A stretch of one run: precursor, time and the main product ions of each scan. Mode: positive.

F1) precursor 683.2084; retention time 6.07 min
strong (>30%): 337.1031 217.0464
medium (5-30%): 365.1341 338.1074 366.1376 369.0919 366.1006 218.0476 365.0977
weak (<5%): 339.1122 335.2187 370.0984 367.1371 337.2271

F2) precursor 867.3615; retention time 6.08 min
strong (>30%): 867.3568
medium (5-30%): 807.3359 425.2323 453.1628 437.1913 808.3387 183.1218 366.2139 337.1113 151.0752 549.3376 195.1293 365.1262 747.3241 123.0414 560.3035 523.3161 646.2159
weak (<5%): 330.6784 454.1956 429.9677 91.0517

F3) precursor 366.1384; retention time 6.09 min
strong (>30%): 105.0331 149.0596
medium (5-30%): 152.9913 150.0636 106.0391 153.0620 214.1818 157.0192 94.0639
weak (<5%): 106.0694 247.0871 124.9976 110.9836 160.9969 193.1160 106.9856 193.0126 263.0720 112.0879 173.0534 202.0896 249.1033

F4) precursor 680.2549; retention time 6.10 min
strong (>30%): 365.1341 337.1021
medium (5-30%): 366.1383 338.1077 437.1930
weak (<5%): 217.0489 149.0589

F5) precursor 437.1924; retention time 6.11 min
strong (>30%): 437.1983
medium (5-30%): 121.0992 119.0847 294.1261 187.1109 357.2329 399.1110 139.1101 223.0148 363.1576 336.2176 164.0776 377.1720 126.0898 386.2286 124.0489 150.0621 195.1409 155.0328 329.1796 362.2320 149.9916

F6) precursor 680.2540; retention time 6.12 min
strong (>30%): 365.1339 337.1029
medium (5-30%): 366.1375 338.1072
weak (<5%): 341.1924

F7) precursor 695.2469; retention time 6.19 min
strong (>30%): 381.1287 337.1035
medium (5-30%): 382.1329
weak (<5%): 338.1003 383.1382

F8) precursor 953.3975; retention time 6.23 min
strong (>30%): 953.3952
medium (5-30%): 381.1329 893.3687 512.2844 331.2086 333.2106 365.1303 382.1541 402.1725 391.2323 622.8518 761.4327 129.0669 311.1789 368.2235 383.1937 332.2081 429.2399 587.3448 620.8345 451.2467 572.2714

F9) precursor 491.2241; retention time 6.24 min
strong (>30%): 491.2265
medium (5-30%): 369.1866 375.1390 261.1043 335.2340 107.0833 105.0313 271.1214 136.0398 263.1221 397.2207 371.1953 402.2288 301.1749 320.1537 424.0337 281.1730 212.9828 388.9186 283.9958 376.9002 419.3079

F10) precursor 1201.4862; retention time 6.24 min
strong (>30%): 1201.5002
medium (5-30%): 337.1067 381.1249 318.2967 335.2286 365.1379 623.3253 1003.3455 255.8127 309.2036 319.3039 105.0314 992.3026 261.1149 974.1587 869.4323 615.3541 764.2307 601.3442 387.2076 165.0902 181.1025

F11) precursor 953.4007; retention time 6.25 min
strong (>30%): 953.4020
medium (5-30%): 381.1338 894.3808 452.2390 572.2876 833.3572 784.3012 951.4047 602.3278 893.3748 639.3638 667.3023 374.7295 95.0518 160.0843 129.0696 187.1206 158.1019 127.0750 816.4804 107.0528 247.1496

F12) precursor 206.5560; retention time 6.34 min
strong (>30%): 105.0328 197.0117 160.9897 179.0020
medium (5-30%): 202.0127 147.9838 203.0205 165.9915 180.0037 155.0566 108.0505 105.0915 119.9939 183.9857 150.0677 181.0300
weak (<5%): 182.9912 198.0036 197.9823 185.0039 93.0035 108.0768

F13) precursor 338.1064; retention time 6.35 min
strong (>30%): 105.0314 149.0579 338.1093 270.1063 153.0672 239.1503
medium (5-30%): 121.1056 219.0204 150.0658 254.1391 216.0224 199.0080 200.0122 91.0574 158.9756 215.0173 223.0129 161.9943 202.0097 263.0130 158.0775 181.1109

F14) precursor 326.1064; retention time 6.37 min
strong (>30%): 149.0592 105.0340
medium (5-30%): 150.0631 199.0442 225.0593 303.0732
weak (<5%): 106.0371 207.0486 311.0701 227.0588

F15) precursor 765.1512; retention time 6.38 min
strong (>30%): 469.0457
medium (5-30%): 451.0371 470.0480 471.0409 452.0363
weak (<5%): 453.0345 389.0927

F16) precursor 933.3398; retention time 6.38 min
strong (>30%): 619.2218 620.2276
medium (5-30%): 637.2321 621.2276 638.2359
weak (<5%): 669.3186 469.0453 639.2268

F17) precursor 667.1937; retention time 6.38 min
strong (>30%): 353.0770
medium (5-30%): 373.2234 354.0801 391.2356 355.0767
weak (<5%): 374.2307

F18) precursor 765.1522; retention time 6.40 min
strong (>30%): 469.0451 451.0358
medium (5-30%): 470.0486 471.0421
weak (<5%): 452.0360

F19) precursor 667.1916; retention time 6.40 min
strong (>30%): 353.0773
medium (5-30%): 354.0794 337.1025 373.2259 351.1218 355.0788
weak (<5%): 665.4393 338.1056 391.2328 334.1000 352.1239

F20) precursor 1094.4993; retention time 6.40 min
strong (>30%): 597.3093 537.2832 598.3121 417.2409 477.2609 657.3233 1094.4960 777.3638 717.3479 658.3348 897.3968 957.4351 837.3955
medium (5-30%): 538.2854 478.2682 898.4054 418.2464 1017.4554 838.3867 719.3508 1018.4672 1019.4623

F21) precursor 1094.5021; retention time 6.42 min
strong (>30%): 537.2844 1094.4929 597.3053 657.3228 717.3514 1017.4639 778.3795 598.3021 658.3159
medium (5-30%): 898.4179 777.3585 897.3989 477.2612 1039.4486 838.3920 337.0965 957.4229 1018.4628 221.1285 417.2244 375.2259 718.3419

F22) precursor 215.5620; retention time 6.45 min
strong (>30%): 197.0110 179.0008 105.0331 184.0055
medium (5-30%): 160.9911 202.0122 125.0977 130.0696 195.8367 183.0173 180.0037 161.9963 160.9657

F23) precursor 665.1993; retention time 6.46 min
strong (>30%): 337.1031
medium (5-30%): 353.0780 338.1062
weak (<5%): 149.0620 351.1126

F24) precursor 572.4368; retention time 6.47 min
strong (>30%): 337.1028 261.1088
medium (5-30%): 149.0596 338.1071 313.2713
weak (<5%): 109.1010 133.0873 259.0907

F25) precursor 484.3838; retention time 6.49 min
strong (>30%): 149.0593 105.0333 459.1271
medium (5-30%): 355.1009 326.1061 460.1301 150.0627 329.0845 461.1302 327.1062 303.0690 356.1034 225.0598
weak (<5%): 199.0452 357.0998 330.0877 269.0879 462.1255 311.0762

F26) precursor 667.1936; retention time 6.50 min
strong (>30%): 373.2252 337.1038 353.0748 391.2328
medium (5-30%): 355.2125 354.0799 338.1101 665.4430 374.2300 351.1192 149.0581 371.2081 353.1929 665.3507 339.2518
weak (<5%): 351.0804 392.2371 247.0877 351.2053 352.1231 339.1128 355.2832

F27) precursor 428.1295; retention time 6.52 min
strong (>30%): 271.0717 105.0339
medium (5-30%): 263.0423 149.0603 245.0313 285.0596 215.0166 315.0704 181.0365 257.0768 289.0608
weak (<5%): 267.0555 163.0757 249.0288 272.0686 197.0132 349.0632 286.0692 329.0825 145.0152 355.1060 367.0656

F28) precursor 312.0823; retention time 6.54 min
strong (>30%): 149.0595 105.0338

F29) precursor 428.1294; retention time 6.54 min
strong (>30%): 271.0726
medium (5-30%): 159.1174 263.0349 149.0591 263.0852 105.0334 163.0280 426.3310 195.1402 179.0004 285.0691 121.1004 147.0735 207.1046 264.0443 235.0839 361.2239 145.0170 184.1293 226.1445 231.0926 133.1060

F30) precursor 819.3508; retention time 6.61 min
strong (>30%): 819.3555 759.3387
medium (5-30%): 699.2941 337.1043 817.4498 507.1949 508.2102 401.2198 197.1342 377.2244 157.1090 239.0991 253.1390 225.1005 507.3278 640.2759 154.1198 111.0775 434.1820 706.5898 281.2607 379.2305

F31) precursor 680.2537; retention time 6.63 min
strong (>30%): 365.1348 337.1022
medium (5-30%): 366.1377 338.1070
weak (<5%): 367.1425

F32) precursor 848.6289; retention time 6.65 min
strong (>30%): 233.1742 175.1330 848.6207 117.0918
medium (5-30%): 176.1364 337.1020 133.0872 291.2087 831.5958 159.1381 88.0466 338.1107 379.7116 157.1251 275.1554 537.2305 484.2275 115.0764 556.2127 813.9263 245.1582 603.1323

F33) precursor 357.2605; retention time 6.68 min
strong (>30%): 105.0344 357.2606
medium (5-30%): 163.0720 149.0586 169.0515 117.0779 133.0605 253.1408 259.1161
weak (<5%): 207.0181 267.0915 106.0348 355.2727 166.9982 217.0980 301.1993 95.0471 94.9800 99.0442 199.0402 289.1461 296.2045

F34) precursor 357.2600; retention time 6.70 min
strong (>30%): 105.0346
medium (5-30%): 357.2586 163.0742 149.0623 332.2065 187.0055 193.1511 147.1159 339.2312 149.1299
weak (<5%): 201.0616 121.0281 106.0391 115.0225 192.9999 249.1537 355.2268 179.0695 215.0242 303.2156 145.1036 280.1122

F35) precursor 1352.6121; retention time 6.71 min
strong (>30%): 855.4167 856.4232 1216.5432 337.1064 1035.4880 657.3150 1217.5585 915.4271 1215.5426 975.4621 495.2926 351.1151 365.1180 555.3164 797.3928 266.1465 1095.5164 95.0517 354.1010 855.3519 1096.5511 1156.5275

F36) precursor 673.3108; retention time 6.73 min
strong (>30%): 345.1785
medium (5-30%): 346.1821 351.1192 163.0758 149.0587 289.1172

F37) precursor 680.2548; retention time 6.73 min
strong (>30%): 351.1184 365.1349
medium (5-30%): 337.1037 352.1232 366.1382 338.1039
weak (<5%): 353.1268 133.0860

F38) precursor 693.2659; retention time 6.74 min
strong (>30%): 365.1335 351.1173
medium (5-30%): 133.0836 366.1373 177.1105 352.1219 291.2306 121.0647 247.2051 131.0689
weak (<5%): 221.1416 451.2352 495.2491 337.1072 265.1658 539.2809 147.0803 165.0854 155.1012

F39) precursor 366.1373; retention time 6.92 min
strong (>30%): 366.1369 105.0335
medium (5-30%): 177.1081 139.0532 106.0367 164.0820 267.1085 112.0418 137.0418 309.2470 107.0482 83.0474 149.0600 182.9926 91.0545 163.0760 243.0980 161.0457 225.0511

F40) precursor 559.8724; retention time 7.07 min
strong (>30%): 133.0866 177.1116 247.2037 291.2310 165.0898 386.0976
medium (5-30%): 105.0332 121.0652 89.0604 175.0932 163.0756 248.2074 283.1774 273.2178 131.0672 191.1042 124.0820 325.0779 362.1166 397.2157 193.1211 317.2478

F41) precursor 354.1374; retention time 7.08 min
strong (>30%): 105.0336 163.0753
medium (5-30%): 199.0439 106.0362 343.1039 164.0783 303.0697 200.0460 181.0346
weak (<5%): 341.0840 325.0980 281.0994 286.0587

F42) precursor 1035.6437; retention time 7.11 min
strong (>30%): 1035.6445 691.3118
medium (5-30%): 692.3196 693.3170 1031.6907 1032.6926
weak (<5%): 709.3207 133.0841 1033.6913 710.3300 365.1293 694.3268 711.3209 291.2332 175.0949 1030.6851 1015.6744 177.1084 587.2888 695.3266 279.1622 1014.6633

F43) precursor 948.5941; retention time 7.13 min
strong (>30%): 948.5941
medium (5-30%): 133.0874 365.1308
weak (<5%): 944.6626 427.3574 945.6411 776.4775 163.0758 291.2338 134.0876 778.9742 178.1176 946.6602 211.1293 609.3303 335.2548 427.1165 173.1335 220.1058 89.0566 155.1019 318.2636

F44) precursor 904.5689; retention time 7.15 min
strong (>30%): 904.5684
weak (<5%): 662.2809 365.1324 902.8830 900.6135 901.6119 692.7760 461.2159 117.0926 602.7576 133.0838 209.1167 115.0768 813.8243 544.3651 883.5989 542.2334 565.2863 632.2666 419.7797 232.1152 243.1340

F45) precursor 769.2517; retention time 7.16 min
strong (>30%): 427.1043 445.1166
medium (5-30%): 428.1084 399.1104 446.1172 365.1349 291.2312 177.1099 163.0735 133.0861 429.1125
weak (<5%): 766.5291 417.1203 366.1414 323.0802 439.0898

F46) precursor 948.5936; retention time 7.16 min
strong (>30%): 948.5881
medium (5-30%): 365.1290 944.6351 133.0898 589.4087 735.7969
weak (<5%): 117.0904 409.3425 705.8002 483.7138 142.0725 645.7897 415.1880 139.1124 547.1883 271.1044 556.2546 149.0867 494.0778 465.7148 650.4169 291.2256

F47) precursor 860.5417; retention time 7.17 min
strong (>30%): 860.5424
weak (<5%): 133.0862 163.0814 365.1408 255.1553 858.5031 515.1786 411.3497 315.1155 469.2107 307.2065 89.0605 857.5925 177.1099 516.3296 857.5106 517.2460 292.2372 438.2479 87.0428 203.0855 469.7238

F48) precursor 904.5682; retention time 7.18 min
strong (>30%): 904.5693
medium (5-30%): 632.2624 900.6136 365.1353
weak (<5%): 572.2527 115.0775 901.5601 551.2408 292.2317 572.7418 133.0911 654.2884 698.4135 561.2249 652.4061 225.2217 447.1965 522.7311 385.2327 452.2288 316.2062 649.8904

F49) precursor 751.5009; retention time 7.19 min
strong (>30%): 411.1277 751.5041 133.0852
medium (5-30%): 177.1104 412.1234 749.5059 305.2433 749.4398 221.1372 365.1376 291.2311 413.1336 287.2368 121.0663 175.0955 131.0718 429.1431 199.1238 742.9929 335.2554 239.1496 747.5684

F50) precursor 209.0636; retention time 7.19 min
strong (>30%): 105.0336
medium (5-30%): 199.0456 160.9902 179.0019 197.0102 193.0399 149.0600 93.0644 175.1463 202.0107 181.0345 192.0414 95.0866
weak (<5%): 148.1138

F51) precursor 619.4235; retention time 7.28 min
strong (>30%): 365.1330 321.2369 617.4219 177.1111 133.0843
medium (5-30%): 175.0971 322.2448 261.1087 305.2452 89.0613 147.0775 134.0878 209.1158 303.2265 166.0880 261.2162 327.2039 365.0978 221.1385 211.1320 610.8969 247.2023

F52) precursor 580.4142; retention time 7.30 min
strong (>30%): 133.0847 177.1112 365.1329 301.1366
medium (5-30%): 183.2105 221.1367 283.1743 113.1330 305.2545 261.2169 117.0878 155.0970 254.1460 265.1629 337.1036 271.2636 241.2157 89.0583 204.1050 87.0449 577.8580 163.0766

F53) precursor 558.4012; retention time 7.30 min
strong (>30%): 163.0753 177.1119 133.0853 149.0590
medium (5-30%): 365.1572 193.0852 221.1352 117.0944 283.1746 89.0602 105.0329 271.2578 265.1613 239.1456 219.1226 121.0637 353.2154 315.2894 261.1040 305.2419 166.0915 175.0974

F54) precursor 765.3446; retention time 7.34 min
strong (>30%): 365.1347 423.1976
medium (5-30%): 366.1362 424.2016
weak (<5%): 367.1410

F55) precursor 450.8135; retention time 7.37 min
strong (>30%): 149.0589 133.0853 241.2165 177.1120
medium (5-30%): 163.0727 195.0794 105.0336 331.1521 87.0444 102.0688 353.2010 221.1370 89.0613 375.1988 449.2858 195.1209 283.0966 134.0923 273.1130 150.0628 421.2369 215.0229

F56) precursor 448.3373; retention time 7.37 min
strong (>30%): 149.0595 133.0856
medium (5-30%): 177.1124 105.0330 221.1366 163.0769 89.0581 183.2107 283.1750 283.0922 333.1830 265.1719 117.0951 433.1898 239.0835 397.2575
weak (<5%): 289.1677 327.1989 133.1260 239.1435 147.1222 125.0818

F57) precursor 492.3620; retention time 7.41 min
strong (>30%): 133.0856 177.1117 89.0606
medium (5-30%): 221.1367 283.1738 117.0900 333.1863 178.1128 155.0970 371.2312 265.1616 149.0592 309.1880 239.1461 134.0881 164.1050 490.3681 124.0816 481.2643 183.2138 489.3589 421.2408

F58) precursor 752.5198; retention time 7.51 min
strong (>30%): 752.5193
weak (<5%): 749.5702

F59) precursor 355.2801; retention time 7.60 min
strong (>30%): 355.2799
medium (5-30%): 119.0852 217.0926
weak (<5%): 187.0223 163.0295 281.1540 100.9730 224.0802 337.2061 187.1174 181.0405 268.1156 251.0763 353.1814 207.0428 243.1158

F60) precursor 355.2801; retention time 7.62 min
strong (>30%): 355.2798
medium (5-30%): 91.0538 108.0904 100.0735 249.1045
weak (<5%): 147.0513 188.1516 253.1641 97.0635 301.0021 186.0314 117.0701 199.1383 181.0498 167.0793 353.2029 158.1127 304.2305

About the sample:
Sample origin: Homo sapiens
Instrument: maXis
Study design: Swab samples from pediatric cystic fibrosis patients were profiled by LC-MS/MS for metabolomics.
Clinical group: pediatric cystic fibrosis
Method: maXis LC-MS/MS
Study: Pediatric CF samples
